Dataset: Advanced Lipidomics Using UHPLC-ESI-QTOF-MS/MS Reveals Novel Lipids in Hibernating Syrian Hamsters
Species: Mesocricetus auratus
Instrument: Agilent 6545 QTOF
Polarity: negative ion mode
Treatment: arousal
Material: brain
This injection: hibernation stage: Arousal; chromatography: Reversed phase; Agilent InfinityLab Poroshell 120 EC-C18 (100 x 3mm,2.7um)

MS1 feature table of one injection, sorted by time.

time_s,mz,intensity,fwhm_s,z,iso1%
579,780.575,1.6e3,8,-,-
579,830.613,1.0e3,8,1,61
579,1584.091,8.6e2,7,1,40
579,782.574,8.0e2,10,-,-
579,804.619,1.3e3,9,1,44
579,961.608,1.2e3,10,-,-
579,847.611,9.9e2,13,-,-
580,305.214,3.1e3,22,-,-
580,807.594,1.6e3,8,1,50
580,745.601,1.6e3,10,-,-
580,726.318,1.1e3,11,-,-
580,956.552,2.1e3,15,-,-
580,881.607,2.1e3,9,1,30
580,236.104,8.4e2,7,-,-
580,781.497,7.2e2,36,1,44
581,781.578,8.8e2,9,-,-
581,523.451,1.9e3,9,1,49
581,960.604,1.8e3,9,-,-
581,681.530,8.3e2,26,-,-
582,986.620,3.2e3,9,1,59
582,410.279,2.5e3,33,-,-
582,981.539,7.6e2,8,-,-
583,598.540,4.8e3,9,-,-
583,927.612,3.5e3,17,-,-
583,1008.610,3.0e3,15,1,61
583,880.528,2.3e3,12,1,55
583,736.527,1.2e3,9,1,53
583,962.532,1.1e3,11,-,-
583,278.186,9.0e2,22,-,-
583,601.513,7.6e2,8,-,-
584,1090.612,1.6e3,14,1,63
584,113.023,7.5e2,24,-,-
584,798.525,5.5e3,11,1,51
584,599.543,1.9e3,9,1,27
584,928.614,1.2e3,14,-,-
584,101.060,1.1e3,3,-,-
584,1068.622,8.5e2,10,-,-
586,1034.616,1.0e3,11,-,-
587,871.610,1.4e3,12,-,-
587,909.485,9.0e2,10,1,80
588,816.554,3.9e3,10,1,57
588,812.624,9.9e2,9,1,64
588,151.995,2.8e3,37,-,-
589,1032.612,4.2e3,10,1,55
589,1114.614,1.6e3,11,-,-
589,1196.617,8.4e2,12,1,62
589,805.498,9.7e2,9,1,59
589,174.953,8.8e2,25,-,-
589,972.590,8.1e2,9,-,-
590,172.997,1.1e3,27,-,-
590,876.621,1.2e3,8,1,44
590,1115.617,1.2e3,10,-,-
591,152.991,5.4e3,100,-,-
591,757.602,1.0e3,11,-,-
592,529.461,1.9e3,70,-,-
592,139.022,7.2e2,18,-,-
593,748.527,3.6e3,10,1,61
593,519.281,1.3e3,42,-,-
593,830.530,7.6e2,13,1,72
594,724.528,3.4e3,11,1,51
594,806.528,7.9e2,13,1,56
594,756.598,2.1e3,10,-,-
594,816.618,7.8e2,8,-,-
596,595.541,3.7e3,23,-,-
596,182.970,8.5e2,16,-,-
596,792.630,2.8e3,10,-,-
596,895.623,1.7e3,8,-,-
596,511.016,1.5e3,17,-,-
596,806.589,1.2e3,10,-,-
597,116.972,1.1e3,4,-,-
597,352.998,7.5e2,18,-,-
597,551.012,7.3e2,12,-,-
597,517.297,1.3e3,18,-,-
598,873.630,1.5e3,9,1,50
598,593.019,1.1e3,14,-,-
598,793.633,7.7e2,10,-,-
598,894.621,2.3e3,12,-,-
598,143.991,9.8e2,12,-,-
599,791.627,5.3e3,10,-,-
599,228.938,7.8e2,11,-,-
599,724.302,9.0e2,9,-,-
600,906.544,5.2e3,13,-,-
600,826.543,1.8e3,13,-,-
600,806.305,8.7e2,9,-,-
600,642.299,8.6e2,10,1,36
600,596.544,1.5e3,24,-,-
600,127.076,9.5e2,3,-,-
600,394.317,7.2e2,36,-,-
601,1070.550,1.4e3,11,1,54
601,715.527,8.7e2,10,-,-
601,907.547,3.2e3,12,1,32
601,988.547,2.5e3,13,1,53
601,102.974,9.2e2,50,-,-
601,582.279,7.4e2,18,-,-
602,773.577,9.3e2,15,-,-
602,339.247,8.0e2,42,-,-
602,699.519,1.1e3,14,1,51
603,664.281,1.6e3,16,1,45
603,827.521,1.1e3,13,-,-
603,888.497,7.3e2,9,-,-
